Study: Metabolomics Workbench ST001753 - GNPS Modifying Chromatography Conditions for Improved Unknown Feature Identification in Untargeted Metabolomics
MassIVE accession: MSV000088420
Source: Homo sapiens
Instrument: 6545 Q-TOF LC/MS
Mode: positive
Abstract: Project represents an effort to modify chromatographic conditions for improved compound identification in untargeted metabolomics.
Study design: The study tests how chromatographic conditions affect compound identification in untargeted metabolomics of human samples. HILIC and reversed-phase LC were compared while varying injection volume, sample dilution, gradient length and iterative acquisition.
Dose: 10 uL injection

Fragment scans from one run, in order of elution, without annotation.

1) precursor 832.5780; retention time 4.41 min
832.579	755
719.580	114
688.485	108
687.470	120
676.458	147
647.429	119
631.425	259
184.075	999
95.084	171
60.082	220

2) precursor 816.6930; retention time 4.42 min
816.699	294
798.688	21
759.576	232
758.568	825
756.557	40
524.360	21
186.077	24
185.078	56
184.073	999
60.082	47

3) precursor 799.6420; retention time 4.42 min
782.567	78
781.559	104
740.468	13
616.463	11
196.073	23
185.075	60
184.074	999
45.033	22

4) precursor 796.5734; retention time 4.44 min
780.500	34
779.543	94
738.455	117
738.179	32
737.449	414
185.077	134
184.074	999
162.956	206
104.108	56
86.097	64

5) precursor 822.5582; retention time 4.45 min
822.550	388
805.552	227
804.555	676
787.964	51
764.604	49
763.462	53
184.072	999
162.956	39
104.106	43
86.095	85

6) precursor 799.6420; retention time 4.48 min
782.573	91
781.552	188
511.364	16
389.351	18
185.077	55
184.073	999
124.999	29
104.105	36
98.981	12
86.096	15

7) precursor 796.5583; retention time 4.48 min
778.551	172
738.440	34
737.446	412
698.548	22
613.456	35
185.072	64
184.073	999
162.956	114
134.115	79
86.095	85

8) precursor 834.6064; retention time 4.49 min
834.601	999
816.591	113
788.561	58
689.496	56
635.374	83
474.455	59
424.798	81
184.073	686
104.105	110
86.095	68

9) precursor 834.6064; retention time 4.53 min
834.600	821
816.586	120
775.580	48
720.488	30
356.073	58
185.076	116
184.074	999
184.045	50
105.112	45
104.108	31

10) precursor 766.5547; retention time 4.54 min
626.528	57
625.515	857
625.449	76
444.957	168
317.180	67
191.125	105
184.072	999
119.082	63
104.106	54
57.070	117

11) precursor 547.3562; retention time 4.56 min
547.354	999
529.348	117
488.286	36
284.102	56
258.106	32
185.074	440
184.074	588
124.997	104
105.110	197
104.107	711

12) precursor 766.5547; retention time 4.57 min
707.521	38
626.511	151
625.624	29
625.516	999
583.459	57
339.284	92
185.075	60
184.074	570
137.131	59
86.098	72

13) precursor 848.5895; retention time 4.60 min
831.573	219
831.177	64
830.573	876
736.577	120
735.575	689
734.590	83
665.512	63
407.318	116
233.175	72
184.074	999

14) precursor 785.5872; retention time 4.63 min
785.590	303
185.076	48
184.073	999
86.096	10

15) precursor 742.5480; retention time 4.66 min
683.489	42
602.515	65
601.513	768
496.335	35
185.078	76
184.074	999
135.115	32
133.100	40
86.095	36
44.050	60

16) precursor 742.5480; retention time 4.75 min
724.482	25
684.453	70
683.441	24
602.519	85
601.518	507
407.218	27
313.270	37
265.252	50
184.073	999
71.070	53

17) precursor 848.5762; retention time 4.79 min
848.579	906
831.570	352
830.568	999
790.483	70
780.552	65
735.582	75
734.581	71
186.223	53
184.072	954
104.105	199

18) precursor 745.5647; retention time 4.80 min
745.574	244
605.541	31
604.539	100
603.521	18
275.212	12
185.076	95
184.073	999
104.106	23
86.096	20
45.032	19

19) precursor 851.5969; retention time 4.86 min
851.601	325
834.593	589
833.588	999
763.460	45
668.581	45
578.528	53
575.501	53
445.115	61
185.078	44
184.074	907

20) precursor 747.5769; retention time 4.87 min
747.573	697
607.506	43
606.540	43
388.258	46
385.276	35
359.261	32
228.073	30
185.076	210
184.073	999
117.085	32

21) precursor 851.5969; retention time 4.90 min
851.597	617
834.598	618
833.584	792
792.574	73
445.117	62
371.107	75
184.073	999
159.029	92
114.064	126
87.099	76

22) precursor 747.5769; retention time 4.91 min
747.576	684
607.512	67
606.552	118
385.274	114
186.074	53
185.078	223
184.074	999
104.106	44
86.097	53
60.079	47

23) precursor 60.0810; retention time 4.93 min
60.081	220
45.058	407
44.050	999

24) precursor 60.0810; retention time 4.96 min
60.081	207
45.058	370
44.050	999

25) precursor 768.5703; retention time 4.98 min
768.579	709
628.539	201
627.534	999
341.300	145
184.074	865
104.104	56
67.052	56
59.060	87
57.071	49
44.050	93

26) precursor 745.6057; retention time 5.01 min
745.604	161
605.549	58
604.539	207
603.533	23
338.273	17
302.215	12
264.234	14
185.076	62
184.073	999
104.107	26

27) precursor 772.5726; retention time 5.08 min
755.542	22
754.594	15
754.534	63
185.075	33
184.073	999
137.042	27
124.998	10

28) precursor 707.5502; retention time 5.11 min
707.542	349
648.283	19
581.504	23
575.314	42
186.079	161
185.076	208
184.233	25
184.073	999
114.066	42
45.044	61

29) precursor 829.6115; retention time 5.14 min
829.606	145
812.607	126
811.601	637
446.331	25
246.032	38
185.079	67
184.074	999
135.115	36
86.059	26
75.044	34

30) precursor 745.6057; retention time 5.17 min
745.610	247
686.637	22
605.543	48
604.598	22
604.537	153
186.081	27
185.077	27
184.073	999
137.131	35
104.107	60

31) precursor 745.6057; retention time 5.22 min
745.610	175
605.546	28
604.538	198
185.080	20
184.073	999
105.067	17
86.098	32
68.057	20
45.043	20
44.049	31

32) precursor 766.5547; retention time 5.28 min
708.467	151
626.516	188
625.520	731
379.276	93
361.275	88
359.249	94
184.072	999
168.078	154
164.008	129
44.050	87

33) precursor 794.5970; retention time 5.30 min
794.604	748
777.520	48
776.521	77
735.541	43
726.555	61
653.540	165
323.181	53
185.074	62
184.073	999
59.059	58

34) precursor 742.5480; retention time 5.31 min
742.552	325
683.457	107
602.519	127
601.517	746
518.313	79
313.266	59
184.073	999
119.084	52
86.097	45
57.069	83

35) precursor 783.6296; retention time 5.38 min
783.628	136
766.571	11
185.076	61
184.073	999
86.097	14

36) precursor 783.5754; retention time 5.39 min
783.571	382
766.569	14
185.077	77
184.073	999
86.095	23
60.080	12

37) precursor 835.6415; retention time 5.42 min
818.644	54
777.456	42
776.580	90
761.588	70
760.580	281
759.610	57
575.498	39
445.365	65
184.073	999
86.095	35

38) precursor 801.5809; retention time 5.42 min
801.586	32
784.583	310
783.667	11
783.572	315
186.078	19
185.075	92
184.074	999
86.098	20
76.076	12

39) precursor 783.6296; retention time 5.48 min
783.628	126
185.075	53
184.074	999
104.106	17
86.096	22

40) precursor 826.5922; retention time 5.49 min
826.594	369
809.586	198
808.584	730
525.374	26
262.254	22
185.074	40
184.074	999
86.097	44
76.074	21
65.037	28

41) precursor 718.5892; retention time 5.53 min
718.588	230
673.396	18
643.138	16
577.519	130
309.279	20
185.078	166
184.073	999
104.108	29
97.066	16
86.096	42

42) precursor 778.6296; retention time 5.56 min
760.554	47
704.581	155
703.573	458
637.552	161
418.307	91
392.291	115
387.289	268
386.274	111
184.073	999
169.102	57

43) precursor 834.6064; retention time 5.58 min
834.604	632
760.588	307
759.635	71
759.566	338
758.563	77
564.378	47
281.053	45
184.074	999
177.113	41
111.115	37

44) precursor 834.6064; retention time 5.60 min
834.597	492
816.591	69
760.582	240
759.648	54
759.569	275
264.263	39
185.078	39
184.073	999
151.071	52
59.060	55

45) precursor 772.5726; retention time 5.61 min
772.582	212
755.534	46
754.538	193
631.521	17
389.301	13
383.252	14
185.079	43
184.073	999
98.983	20
71.084	16

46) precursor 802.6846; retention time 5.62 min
802.685	245
785.587	191
784.583	607
185.077	77
184.073	999
44.050	13

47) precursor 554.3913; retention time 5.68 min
497.341	70
496.340	999
443.281	131
327.200	81
211.129	92
185.071	138
184.073	463
181.121	172
157.089	143
86.094	76

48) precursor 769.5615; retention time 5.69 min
710.538	59
710.489	57
629.533	95
628.536	999
627.530	66
485.288	52
379.277	72
204.182	51
184.073	984
95.086	86

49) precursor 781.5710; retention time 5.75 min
722.473	12
706.582	21
420.323	12
376.099	13
361.275	25
185.077	24
184.073	999
129.051	15
86.097	32
60.082	21

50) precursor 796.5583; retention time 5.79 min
779.638	49
779.527	137
778.536	279
655.561	114
613.472	63
392.305	41
361.277	85
185.072	55
184.073	999
134.117	125

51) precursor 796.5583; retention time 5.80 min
779.636	56
778.537	217
752.566	61
738.486	39
737.469	70
655.560	81
417.706	39
184.073	999
76.076	83
45.043	60

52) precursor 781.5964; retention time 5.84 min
706.587	12
706.530	11
640.585	15
431.413	11
389.298	26
362.271	22
185.074	41
184.073	999
177.160	15
44.048	15

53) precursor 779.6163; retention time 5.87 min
705.586	66
704.580	403
638.565	93
420.320	100
392.290	132
389.306	146
388.295	139
387.286	122
361.271	144
184.074	999

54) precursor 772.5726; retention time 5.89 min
772.580	205
756.560	15
755.533	40
754.537	185
729.488	31
255.155	16
185.071	36
184.073	999
120.965	35
76.076	40

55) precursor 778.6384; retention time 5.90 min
704.576	206
703.572	734
637.554	256
418.304	118
393.290	146
392.292	224
387.286	625
386.276	121
361.270	145
184.072	999

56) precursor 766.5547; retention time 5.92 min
725.541	90
708.521	58
626.522	304
625.518	999
406.305	166
389.305	95
387.294	58
361.278	416
184.073	802
93.070	81

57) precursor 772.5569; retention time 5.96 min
754.533	205
728.575	22
631.503	32
587.531	21
492.433	24
388.264	43
185.079	42
184.074	999
153.130	19
122.969	19

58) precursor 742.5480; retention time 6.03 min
742.550	439
724.477	26
683.451	143
602.525	127
601.518	540
585.506	26
315.294	32
306.266	47
184.072	999
80.972	65

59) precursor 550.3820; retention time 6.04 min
550.387	999
367.321	74
364.283	71
263.144	74
258.110	65
251.122	79
184.073	938
165.090	122
105.109	60
104.107	335

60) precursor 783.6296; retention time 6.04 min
783.633	132
186.077	11
185.076	52
184.073	999
111.083	10

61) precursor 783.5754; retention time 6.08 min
783.571	445
765.622	15
663.453	11
185.074	93
184.073	999
110.105	11
104.108	12
98.982	23
86.096	19

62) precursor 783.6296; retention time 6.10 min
607.391	11
185.078	48
184.073	999
125.000	19
58.979	11

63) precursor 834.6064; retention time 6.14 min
834.603	713
816.571	62
760.582	196
759.620	130
759.574	269
184.073	999
155.067	46
133.085	76
89.061	46
86.095	113

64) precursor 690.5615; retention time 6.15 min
690.562	184
672.552	11
549.485	18
518.301	12
186.078	17
185.076	222
184.073	999
125.001	14
98.981	19
60.082	33

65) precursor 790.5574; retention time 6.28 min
790.567	530
773.535	45
772.548	132
650.513	84
649.510	85
185.073	65
184.073	999
164.009	40
130.109	59
86.094	32

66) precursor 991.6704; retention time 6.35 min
991.674	999
850.168	65
749.547	42
542.319	44
519.318	90
496.345	225
479.329	15
105.106	43
87.043	45
59.059	99

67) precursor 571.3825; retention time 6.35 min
497.339	100
496.339	535
478.332	48
372.224	112
185.074	99
184.073	999
177.112	44
133.097	74
133.087	82
104.107	515

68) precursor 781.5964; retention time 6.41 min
722.539	26
641.576	35
641.542	28
640.573	30
639.583	32
392.287	29
355.069	18
185.076	31
184.073	999
44.051	44

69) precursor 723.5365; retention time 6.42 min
723.538	320
664.461	81
583.506	146
484.281	52
364.261	475
361.273	999
203.178	67
184.074	52
81.071	65
44.049	57

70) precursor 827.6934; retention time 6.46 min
827.688	382
810.534	26
809.594	43
809.415	35
792.569	19
792.520	18
185.077	27
184.073	999
104.105	17
73.061	45

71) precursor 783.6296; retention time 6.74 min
783.623	151
185.076	38
184.073	999

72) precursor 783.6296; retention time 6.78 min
783.630	105
185.077	86
184.073	999

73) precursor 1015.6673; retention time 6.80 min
1015.665	999
828.491	16
726.530	13
600.434	51
599.454	21
520.324	141
510.418	41
496.332	131
478.332	16
184.067	47

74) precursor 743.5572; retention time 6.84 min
684.471	25
603.535	999
602.520	480
601.519	81
309.298	27
306.278	63
263.155	32
246.230	25
184.073	478
60.079	36

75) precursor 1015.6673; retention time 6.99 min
1015.673	999
782.605	52
726.558	134
623.446	50
520.334	83
518.321	129
496.334	63
476.304	38
184.072	102
125.056	31

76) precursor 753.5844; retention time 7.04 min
753.588	999
736.528	84
694.509	249
613.532	113
612.547	265
612.500	122
570.511	83
392.293	105
184.074	174
135.115	199

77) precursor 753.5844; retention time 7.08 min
753.583	999
694.505	95
613.546	167
613.513	156
613.482	132
612.535	313
611.534	80
392.295	112
363.282	87
184.073	389

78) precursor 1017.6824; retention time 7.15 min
1017.683	999
794.603	19
777.201	30
741.522	17
725.544	104
546.344	17
522.352	46
504.348	25
496.345	71
104.104	71

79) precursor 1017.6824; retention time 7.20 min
1017.680	999
546.344	33
522.348	72
518.315	36
510.350	120
496.968	41
496.330	188
476.223	96
251.235	34
104.106	153

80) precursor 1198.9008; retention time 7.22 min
1198.905	999
823.424	35
703.560	133
656.211	100
497.352	121
496.341	103
213.082	89
184.073	299
120.008	72
104.107	73

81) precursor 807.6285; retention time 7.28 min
807.631	493
790.561	20
749.503	32
748.556	86
732.589	26
624.573	22
518.318	31
185.077	134
184.073	999
86.098	51

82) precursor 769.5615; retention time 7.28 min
629.549	410
628.537	999
627.526	74
204.181	67
185.078	91
184.074	843
141.053	98
124.999	98
124.122	64
123.083	86

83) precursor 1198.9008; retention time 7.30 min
1198.908	999
835.625	23
806.684	46
744.550	22
704.579	16
703.586	136
679.411	14
238.011	24
198.089	42
184.074	358

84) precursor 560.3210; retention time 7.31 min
542.322	999
502.234	147
501.235	521
243.092	83
184.072	979
147.067	111
133.084	91
104.107	878
98.983	193
47.011	186

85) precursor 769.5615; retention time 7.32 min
629.544	369
628.534	999
544.344	82
523.351	67
427.210	87
342.309	108
289.252	63
269.227	143
185.077	167
184.072	621

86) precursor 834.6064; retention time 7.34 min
834.595	715
817.565	54
776.589	92
662.530	68
492.482	101
254.243	64
236.239	86
185.075	87
184.073	999
86.093	79

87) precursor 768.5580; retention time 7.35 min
725.490	70
628.541	269
627.535	999
626.527	61
522.352	76
504.348	73
201.163	65
184.073	474
86.095	62
81.071	85

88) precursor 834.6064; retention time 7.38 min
834.597	999
816.577	80
771.338	60
690.488	68
652.610	103
485.301	71
309.195	85
185.074	87
184.072	877
86.096	90

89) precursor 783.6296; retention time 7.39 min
783.628	140
185.077	46
184.073	999
86.097	24

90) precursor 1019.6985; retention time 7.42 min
1019.697	999
725.550	32
723.548	34
524.372	278
522.343	25
497.342	32
496.338	136
401.181	39
385.316	32
184.070	132

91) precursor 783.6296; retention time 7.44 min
783.631	143
185.077	45
184.073	999
86.096	20

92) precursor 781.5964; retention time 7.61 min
754.592	20
722.542	30
722.470	12
598.549	16
547.352	12
522.351	18
185.074	21
184.073	999
146.980	12
117.089	16

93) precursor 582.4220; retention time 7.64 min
525.375	85
524.371	999
524.251	24
506.356	70
265.162	29
185.080	50
184.073	184
112.062	38
104.107	284
86.095	50

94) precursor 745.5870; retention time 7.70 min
727.610	31
605.545	161
604.537	564
603.529	31
547.332	21
390.274	21
364.256	19
184.073	999
121.099	27
85.099	24

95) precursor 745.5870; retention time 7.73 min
605.550	80
604.537	544
603.539	73
383.259	71
255.096	42
185.075	56
184.073	999
104.107	36
60.080	44
57.071	41

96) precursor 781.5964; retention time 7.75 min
722.545	58
722.482	15
598.545	22
558.283	17
479.329	15
286.201	26
184.073	999
124.996	14
87.099	19
86.096	26

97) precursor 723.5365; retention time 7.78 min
723.540	999
665.461	86
664.467	371
583.501	99
540.471	87
518.177	35
361.272	123
359.262	59
109.101	61
98.983	118

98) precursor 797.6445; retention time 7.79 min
797.648	459
780.548	69
779.549	19
738.444	19
656.567	27
547.352	23
186.083	31
184.073	999
123.080	79
97.099	52

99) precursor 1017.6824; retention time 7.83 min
1017.680	999
726.536	23
721.965	97
523.366	53
522.344	73
518.314	34
497.345	64
496.342	188
184.072	122
104.107	185

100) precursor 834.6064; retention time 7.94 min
834.599	917
816.586	87
789.058	36
776.579	48
725.555	64
635.377	54
611.603	33
493.483	47
254.245	95
184.074	999

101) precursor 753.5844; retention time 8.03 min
753.585	999
726.541	33
694.518	258
595.350	50
570.508	56
487.401	37
448.366	64
394.299	54
184.073	103
146.974	79

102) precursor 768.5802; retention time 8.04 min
768.590	999
669.231	65
627.531	315
626.514	67
518.324	151
358.241	51
351.191	83
341.301	58
325.285	67
184.074	905

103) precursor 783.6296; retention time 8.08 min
783.634	139
185.076	70
184.073	999
124.998	12
121.049	11
86.096	26
60.080	11

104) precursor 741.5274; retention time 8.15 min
741.534	999
683.463	99
682.458	497
601.519	142
600.506	125
578.539	44
496.339	78
478.330	50
184.074	352
59.059	43

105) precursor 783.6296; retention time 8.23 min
186.080	10
185.076	51
184.073	999

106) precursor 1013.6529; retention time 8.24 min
1013.647	999
807.625	18
794.210	26
774.073	45
725.548	43
698.523	18
546.349	58
518.315	145
490.279	14
104.104	144

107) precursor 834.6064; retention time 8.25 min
834.598	999
775.523	59
564.359	45
540.311	105
492.477	99
185.078	119
184.072	583
124.999	50
86.096	82
85.063	86

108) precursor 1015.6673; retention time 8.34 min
1015.676	999
1007.189	54
993.619	67
852.620	38
835.666	38
520.340	148
519.321	21
502.322	72
497.354	48
496.337	85

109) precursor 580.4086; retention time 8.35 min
523.359	153
522.354	999
504.338	50
197.124	46
185.074	48
184.074	492
129.052	69
105.110	46
104.108	206
59.061	67

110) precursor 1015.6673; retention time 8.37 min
1015.672	999
966.389	84
752.577	59
751.559	63
726.534	64
623.445	72
599.427	71
560.293	79
520.336	106
496.329	125

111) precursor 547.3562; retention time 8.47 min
547.357	999
529.345	89
488.285	114
186.076	80
185.077	200
184.073	962
166.063	59
105.111	74
104.107	877
55.055	46

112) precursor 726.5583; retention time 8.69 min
726.557	999
669.410	45
667.493	255
650.466	52
611.915	107
543.490	95
542.495	99
440.329	79
188.068	55
184.072	639

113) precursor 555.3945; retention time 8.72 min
498.342	78
497.341	999
496.342	159
479.333	74
371.230	100
271.244	51
259.115	48
184.074	81
105.111	52
104.107	134

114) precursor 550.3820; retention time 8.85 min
550.378	915
532.377	167
324.287	132
286.102	224
284.109	111
266.098	163
225.034	140
184.073	999
104.106	296
86.097	131

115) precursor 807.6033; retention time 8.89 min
790.433	14
748.484	14
649.474	11
625.519	15
624.560	20
576.549	10
518.329	21
496.341	41
185.076	82
184.073	999

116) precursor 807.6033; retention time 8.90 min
748.561	57
737.350	17
262.050	35
199.176	31
186.074	41
185.076	60
185.041	43
184.074	999
146.981	22
76.073	19

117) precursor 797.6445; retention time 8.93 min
797.643	501
781.310	26
780.548	58
686.218	36
562.327	34
546.346	121
185.075	66
184.073	999
162.955	30
149.131	47

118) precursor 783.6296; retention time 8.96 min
783.629	113
185.078	61
184.073	999
124.999	10
86.097	13
